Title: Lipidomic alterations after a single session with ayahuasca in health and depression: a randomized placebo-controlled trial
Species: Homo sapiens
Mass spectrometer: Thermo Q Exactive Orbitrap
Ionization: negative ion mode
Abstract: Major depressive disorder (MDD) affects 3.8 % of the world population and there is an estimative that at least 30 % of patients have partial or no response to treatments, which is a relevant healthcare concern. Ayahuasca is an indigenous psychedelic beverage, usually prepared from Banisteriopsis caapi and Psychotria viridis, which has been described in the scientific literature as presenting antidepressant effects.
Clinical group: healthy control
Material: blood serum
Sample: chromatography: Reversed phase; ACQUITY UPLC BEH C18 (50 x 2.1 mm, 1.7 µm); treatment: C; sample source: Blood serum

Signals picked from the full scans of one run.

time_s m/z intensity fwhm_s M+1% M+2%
804 510.9665 2.1e5 6 - -
804 452.9401 2.0e5 7 - -
804 413.2197 1.9e5 7 - -
805 650.9511 4.7e5 10 - -
805 189.0075 4.1e5 5 - -
805 740.9203 1.7e5 7 - -
806 682.9716 4.7e5 12 - -
806 427.0020 4.7e5 11 - -
806 509.0050 4.6e5 9 - -
806 732.9438 4.0e5 10 - -
806 416.9736 3.9e5 10 - -
806 434.9479 3.6e5 16 - -
806 866.5905 3.0e5 12 - -
806 617.9586 2.9e5 9 - -
806 198.1134 2.2e5 12 - -
806 156.0012 1.8e5 5 - -
807 552.9703 4.7e5 7 - -
807 785.0071 4.5e5 12 - -
807 518.9655 4.5e5 13 - -
807 428.9151 4.2e5 11 - -
807 409.1635 3.5e5 13 - -
807 221.9993 3.4e5 25 - -
807 748.9195 3.2e5 11 - -
807 502.9886 2.8e5 14 - -
807 738.9594 2.8e5 9 - -
807 436.1825 1.8e5 7 - -
807 381.1683 1.4e5 6 - -
807 814.9446 5.1e5 10 - -
807 590.9395 4.6e5 5 - -
807 618.9773 4.2e5 7 - -
807 159.0149 2.1e5 5 - -
807 438.1981 2.0e5 4 - -
808 830.9215 3.7e5 8 - -
808 157.0355 3.6e5 17 - -
808 525.0187 3.5e5 15 - -
808 535.9561 2.5e5 7 - -
808 764.9752 2.2e5 4 - -
809 363.0073 5.0e5 10 - -
809 554.9716 4.1e5 14 - -
809 425.0401 3.4e5 12 - -
809 832.9122 2.8e5 11 - -
809 389.1818 2.5e5 22 - -
809 371.2074 2.4e5 18 - -
809 912.9197 2.3e5 6 - -
810 427.2342 4.5e5 6 - -
810 536.9742 4.3e5 16 - -
810 763.0134 3.3e5 11 - -
810 185.0278 2.6e5 9 - -
810 327.1808 2.0e5 12 - -
810 194.9279 1.9e5 7 - -
810 464.2136 1.8e5 7 - -
810 226.1452 1.6e5 6 - -
810 508.9374 2.9e5 8 - -
810 584.9911 2.4e5 8 - -
810 630.9584 2.4e5 10 - -
811 204.0264 3.7e5 29 - -
811 502.0282 3.1e5 13 - -
811 452.2946 2.6e5 5 - -
811 534.9848 2.4e5 14 - -
811 447.2239 2.1e5 11 - -
811 539.3463 2.0e5 4 - -
812 450.1981 3.2e5 12 - -
812 188.0050 2.6e5 12 - -
812 319.0338 2.5e5 21 - -
812 468.3070 2.5e5 12 - -
812 461.2391 2.4e5 7 - -
812 218.0006 2.1e5 4 - -
812 245.1032 1.8e5 4 - -
812 297.1343 1.3e5 7 - -
812 472.9691 4.5e5 15 - -
812 216.9858 3.7e5 8 - -
812 429.2492 3.2e5 9 - -
812 459.2604 2.9e5 16 - -
812 401.2179 2.8e5 10 - -
812 201.0156 2.5e5 11 - -
812 285.1344 2.3e5 7 - -
812 333.1554 2.1e5 13 - -
812 399.2019 2.0e5 7 - -
812 347.1710 1.7e5 7 - -
812 232.9789 1.6e5 5 - -
813 189.9795 4.3e5 8 - -
813 431.2285 3.4e5 15 - -
813 773.9767 2.9e5 10 - -
813 236.9713 2.7e5 16 - -
813 331.1762 2.7e5 12 - -
814 345.0343 3.6e5 18 - -
814 473.2389 3.2e5 7 - -
814 508.3567 2.7e5 7 - -
814 457.2444 2.6e5 5 - -
814 757.9978 2.6e5 14 - -
814 503.2859 2.5e5 12 - -
814 411.1790 2.4e5 5 - -
814 417.2495 2.4e5 8 - -
814 378.0584 1.7e5 4 - -
814 287.1139 1.6e5 12 - -
814 128.0353 1.4e5 7 - -
815 219.9990 3.8e5 28 - -
815 375.2024 3.1e5 13 - -
815 379.1976 2.5e5 7 - -
815 419.2291 2.4e5 12 - -
815 371.1709 2.3e5 6 - -
815 220.0106 2.2e5 14 - -
815 419.2651 1.8e5 11 - -
815 387.1662 1.7e5 9 - -
815 354.0145 1.6e5 7 - -
815 473.2755 5.2e5 6 - -
815 552.2663 5.1e5 4 - -
815 509.2524 4.7e5 6 47 -
815 536.2712 4.5e5 7 - -
815 496.2404 4.2e5 4 - -
815 467.3125 4.0e5 8 - -
815 213.0157 3.8e5 5 - -
815 550.2865 3.7e5 7 - -
815 451.2106 3.5e5 9 - -
815 478.2292 3.3e5 7 - -
815 217.0914 3.1e5 4 - -
815 525.2472 3.0e5 12 - -
815 433.2443 3.0e5 14 - -
815 492.2457 2.9e5 6 - -
815 489.2708 2.8e5 12 - -
815 578.3181 2.7e5 6 - -
815 477.2702 2.5e5 7 - -
815 389.2182 2.4e5 9 - -
815 547.3120 2.3e5 12 - -
815 359.2076 2.2e5 15 - -
815 394.1722 2.1e5 6 - -
815 457.2807 2.1e5 8 - -
815 583.0288 1.8e5 3 - -
815 443.2286 1.7e5 11 - -
815 301.1293 1.6e5 15 - -
815 471.2598 1.5e5 10 - -
816 415.2336 4.4e5 6 - -
816 445.2440 3.4e5 10 - -
816 517.3017 2.8e5 11 - -
816 405.2132 2.6e5 12 - -
816 433.2084 2.6e5 7 - -
816 375.2386 2.0e5 10 - -
816 213.0766 1.9e5 6 - -
816 475.2548 1.9e5 12 - -
816 188.0104 1.5e5 8 - -
817 423.1792 5.2e5 6 - -
817 594.3139 4.6e5 6 - -
817 136.8630 4.3e5 13 - -
817 508.2402 4.1e5 5 - -
817 125.9000 4.0e5 6 - -
817 345.1553 3.8e5 15 - -
817 610.3078 3.2e5 7 - -
817 447.2598 2.7e5 10 - -
817 538.2864 2.6e5 8 - -
817 469.2214 2.6e5 9 - -
817 413.2183 2.4e5 7 - -
817 461.2762 2.4e5 7 - -
817 373.2233 2.4e5 5 - -
817 113.0608 2.2e5 12 - -
817 487.2546 2.1e5 9 - -
817 454.1931 1.7e5 5 - -
817 533.2971 1.6e5 8 - -
817 159.0149 1.3e5 7 - -
818 209.9689 3.2e5 11 - -
818 125.0971 2.3e5 10 - -
818 239.1288 2.2e5 13 - -
818 754.9363 1.5e5 7 - -
818 264.9460 4.8e5 18 - -
818 217.0200 3.0e5 7 - -
818 229.1441 2.2e5 9 - -
818 491.2485 1.6e5 8 - -
818 196.9940 1.5e5 4 - -
818 255.1237 1.5e5 12 - -
818 355.1761 1.4e5 4 - -
818 189.0073 1.4e5 10 - -
818 377.9895 1.2e5 9 - -
818 305.1606 1.1e5 7 - -
819 141.0226 3.8e5 13 - -
819 216.9826 1.5e5 4 - -
819 860.9903 1.2e5 6 - -
820 301.0020 1.7e5 7 - -
821 216.9711 1.7e5 7 - -
821 606.9853 1.6e5 5 - -
821 139.0763 1.3e5 4 - -
821 218.0425 1.1e5 7 - -
821 188.0049 1.1e5 6 - -
821 630.9580 1.6e5 6 - -
822 202.9969 3.5e5 13 - -
822 127.8972 2.0e5 7 - -
822 204.9933 1.7e5 9 - -
822 101.0244 8.6e4 5 - -
823 127.9965 2.1e5 11 - -
823 118.0411 1.0e5 16 - -
823 141.0114 3.0e5 9 - -
823 217.0857 2.4e5 5 - -
823 171.0275 1.7e5 7 - -
824 174.0018 3.4e5 7 - -
824 247.0135 3.1e5 7 - -
824 125.9001 3.0e5 7 - -
825 516.9226 1.9e5 4 - -
825 178.9507 1.5e5 6 - -
825 674.9140 1.5e5 4 - -
825 172.1058 9.9e4 3 - -
825 299.1863 9.7e4 13 - -
825 311.2956 9.0e4 7 - -
